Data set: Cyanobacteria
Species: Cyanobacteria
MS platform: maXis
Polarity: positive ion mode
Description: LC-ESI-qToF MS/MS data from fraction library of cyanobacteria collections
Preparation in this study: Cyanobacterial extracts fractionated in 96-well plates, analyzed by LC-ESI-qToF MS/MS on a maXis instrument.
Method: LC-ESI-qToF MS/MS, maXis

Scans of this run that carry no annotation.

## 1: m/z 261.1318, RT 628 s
strong (>30%): 261.1318
weak (<5%): 69.0971 173.1271 176.1864 190.8914 213.0028 225.9868 258.2849 259.1022 259.1660

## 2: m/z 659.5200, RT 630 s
strong (>30%): 261.1438
medium (5-30%): 158.9665 226.9581 249.1502 250.1456 252.8763 262.1534 263.1176 304.2848 332.2292 333.2374 350.2407 388.8496 456.8426 484.2382 524.8181 570.4199 613.5108 614.5273 657.3616 657.4135 659.5106

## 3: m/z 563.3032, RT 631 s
strong (>30%): 563.3008
medium (5-30%): 226.9514 362.9272 435.2496 447.2126 535.2722 535.3033
weak (<5%): 158.9626 430.9166 433.2014 434.2440 448.2210 461.2347 462.2350 489.2702 490.2612 534.2589 536.2748 536.3035 537.2802 561.3924 561.4500

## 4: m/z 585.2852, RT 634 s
strong (>30%): 585.2827
medium (5-30%): 135.0003 143.0888 207.1412 217.1499 226.9501 284.8487 315.1884 379.9140 404.9222 447.9071 469.7334 517.9126 525.5592 546.8495 547.3616 552.3411 582.3948 582.8784 582.9089 583.2875 583.4200

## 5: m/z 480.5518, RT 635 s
strong (>30%): 480.5493
medium (5-30%): 441.2984
weak (<5%): 120.9851 138.0233 165.0051 227.1461 228.2647 229.0819 229.9019 314.0416 334.1317 370.8189 439.2912 440.1384 441.1535 441.3476 442.3004 452.2920 465.4996 477.3277 478.3624 478.5228

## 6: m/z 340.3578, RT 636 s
strong (>30%): 340.3564
medium (5-30%): 116.1184 145.0622 200.9614 240.2363 252.8728 272.9510 274.0799 298.9146 324.2274 328.1849 338.1235 338.3369

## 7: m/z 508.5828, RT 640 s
strong (>30%): 508.5824
medium (5-30%): 270.3210 374.8964 441.2996 505.3186
weak (<5%): 139.0729 213.7966 257.2752 271.1325 277.0534 287.1412 288.9314 306.2155 331.1699 340.1945 346.7969 352.8046 371.1589 437.2373 441.3440 463.2696 467.3566

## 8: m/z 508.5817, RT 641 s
strong (>30%): 508.5798
medium (5-30%): 226.9489 438.2423 441.3003 442.3020
weak (<5%): 199.8707 221.1097 262.9112 270.3185 311.1561 346.7906 372.1614 372.8182 373.1682 400.8162 430.9137 434.8022 437.2270 443.3172 471.1197 505.2513 506.3322

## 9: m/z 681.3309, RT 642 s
strong (>30%): 593.2773 681.3273
medium (5-30%): 263.1258 362.9285 465.2293 480.2532 503.2455 504.2459 549.2821 550.2903 565.2821 575.2679 594.2828 595.2814 607.2891 608.2934 649.3027 677.4094
weak (<5%): 449.2705 466.2407 501.2240 651.2932

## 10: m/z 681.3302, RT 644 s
strong (>30%): 503.2393 593.2745 681.3280
medium (5-30%): 226.9515 378.9070 465.2278 466.2274 480.2527 504.2417 522.2939 547.2545 549.2825 550.2961 576.2637 594.2798 608.2998 613.3416 637.5096 649.2990 677.4807 678.4566 679.4613

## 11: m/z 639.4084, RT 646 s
strong (>30%): 226.9496 283.2636 639.4054
medium (5-30%): 141.0465 158.9618 243.1725 283.0213 284.8524 289.2425 294.9419 295.9387 316.1966 333.8588 345.1900 363.9448 400.2346 433.8394 500.9212 596.4593 611.9324 637.3870 637.5211

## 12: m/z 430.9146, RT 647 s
strong (>30%): 226.9500
medium (5-30%): 68.8953 119.0292 158.9618 159.1244 159.9690 163.0751 173.0773 178.9958 182.8951 184.8827 199.9969 252.8754 294.9356 311.2932 320.8626 361.2344 363.9288 416.2413 428.2192 428.3716 429.3204

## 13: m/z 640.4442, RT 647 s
strong (>30%): 640.4393
medium (5-30%): 175.9588 216.9181 226.9498 235.1302 282.3113 283.2551 284.2755 301.7247 351.8472 366.8963 430.9044 433.9297 468.9830 472.9047 489.8374 521.6013 566.8975 569.3101 606.3755 637.2969 637.3723

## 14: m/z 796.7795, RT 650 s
strong (>30%): 226.9504 362.9261 430.9137 498.9016 592.8125 660.8038
medium (5-30%): 158.9633 227.9543 294.9414 441.2982 442.2969 447.9043 456.8459 524.8244 566.8906 593.8145 634.8727 661.7969 727.4606 728.7875 793.5386 794.5641

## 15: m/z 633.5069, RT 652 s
strong (>30%): 193.0821 221.1134 226.9474 249.1454 362.9264 430.9121
medium (5-30%): 135.8248 156.0715 158.9612 177.1253 222.1192 227.1405 304.2725 305.2091 306.2136 307.2244 363.9255 461.4149 563.4616 564.4638 631.4298 633.5081

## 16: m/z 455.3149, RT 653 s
strong (>30%): 455.3113
medium (5-30%): 124.1201 175.0152 189.1382 226.9477 252.8739 274.9270 317.9789 320.8620 323.2184 334.3024 357.2101 371.1673 385.1803 385.2253 419.7411 420.7448 441.3036 452.3003 452.5186 453.2183 453.2937

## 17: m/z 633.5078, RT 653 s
strong (>30%): 221.1140 226.9532 430.9175 563.4623
medium (5-30%): 149.0910 158.9635 180.1140 181.1151 193.0817 222.1173 249.1460 263.1625 305.2097 306.2164 307.2242 308.2363 362.9243 498.8984 564.4653 587.4931 631.4475 633.5146

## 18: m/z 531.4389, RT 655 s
strong (>30%): 531.4373
medium (5-30%): 152.1114 158.9648 179.1066 207.2128 226.9506 227.9504 245.0536 371.1557 395.8864 453.8165 455.3016 489.8028 490.8560 495.3462 496.3344 505.7340 528.5337 528.7259 529.3183 529.3725 529.8156

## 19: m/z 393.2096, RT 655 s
strong (>30%): 393.2093
medium (5-30%): 113.0950 158.9629 184.8843 189.1245 221.1184 226.9562 306.3335 325.1974 345.0085 345.2008 351.2991 354.2372 390.2597

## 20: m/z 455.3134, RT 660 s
strong (>30%): 455.3133
medium (5-30%): 109.1012 184.8880 413.2637 453.2915
weak (<5%): 184.1167 234.1063 265.9568 300.8444 323.2210 331.1008 343.0376 371.1560 372.1728 385.1788 391.0113 391.0428 412.3047 413.1134 452.2629 453.0074 453.2132

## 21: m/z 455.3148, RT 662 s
strong (>30%): 455.3132
medium (5-30%): 190.9080 202.0318 226.9602 302.1370 319.1870 320.8636 339.3909 352.2888 386.9255 452.3047 453.2272 453.2438 453.2960
weak (<5%): 93.0721 184.8937 202.8672 261.1072 315.1677 329.1014 364.4007 415.4469

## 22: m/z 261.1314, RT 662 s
strong (>30%): 261.1306
medium (5-30%): 224.1982 259.0957 259.2805
weak (<5%): 112.9894 178.9817 259.1524

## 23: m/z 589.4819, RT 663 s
strong (>30%): 589.4802
medium (5-30%): 455.3154 456.8405 587.5479
weak (<5%): 216.9224 226.9501 267.2343 268.2332 320.8643 362.9286 388.8491 398.8223 429.3353 453.1736 456.3146 524.4721 524.8271 525.2855 553.8926 586.4925 587.3324 587.4189

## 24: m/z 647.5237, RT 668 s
strong (>30%): 235.1296 647.5171
medium (5-30%): 110.0346 149.0936 193.1197 194.1241 207.0946 221.1126 235.2042 236.1325 237.0881 304.2725 319.2238 320.2384 321.2393 475.4154 476.4125 601.5216 602.5181 644.5039 645.3774 645.5170

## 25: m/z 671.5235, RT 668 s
strong (>30%): 234.1591 275.1628 315.1920 316.1916 343.2238 625.5133 626.5139 669.4670 669.9687
medium (5-30%): 165.0870 226.9499 235.1324 236.1588 276.1661 287.1873 331.2280 344.2316 345.2441 346.2430 430.9195 640.4468 671.5158

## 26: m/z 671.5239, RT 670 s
strong (>30%): 275.1616 315.1907 345.2397 625.5151 626.5199 669.4666 669.9656 671.5189
medium (5-30%): 226.9538 234.1592 235.1330 273.1532 273.1823 274.1907 276.1666 277.1624 316.1945 340.3593 343.2218 344.2282 362.9420 469.9369

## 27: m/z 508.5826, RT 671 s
strong (>30%): 508.5787
medium (5-30%): 226.9499 306.8897 341.1487 366.0088 371.1639 437.2434 441.3037 505.1833 505.5244 506.5642
weak (<5%): 112.1192 133.9837 242.2854 256.2954 283.1715 439.2945 441.4161 442.8389 469.3325 479.1795 506.7949

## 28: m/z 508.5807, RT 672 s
strong (>30%): 508.5807
medium (5-30%): 226.9492 284.3352 371.1679 441.2835 506.5646
weak (<5%): 216.9302 232.0887 256.3059 267.2628 270.0780 270.9815 282.3408 294.3111 301.8912 306.8878 325.8022 332.1953 414.7937 416.9529 505.3167 506.7911

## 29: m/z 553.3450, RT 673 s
strong (>30%): 497.2788 498.2791 551.3528
medium (5-30%): 107.0510 122.0974 157.0927 158.9665 186.0852 226.9535 255.1692 256.2736 296.2913 442.2173 466.2725 482.2564 499.2804 550.6224 550.6748 551.4178 551.5466 551.6249 551.8337

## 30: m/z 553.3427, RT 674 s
strong (>30%): 497.2786 498.2791
medium (5-30%): 499.2809 551.3495 551.6220
weak (<5%): 156.0714 158.9762 193.1028 244.2254 276.1525 362.9388 441.2198 442.2293 467.7516 472.3641 497.3494 500.2809 538.3087 550.5772 550.6274 551.0389 551.8195
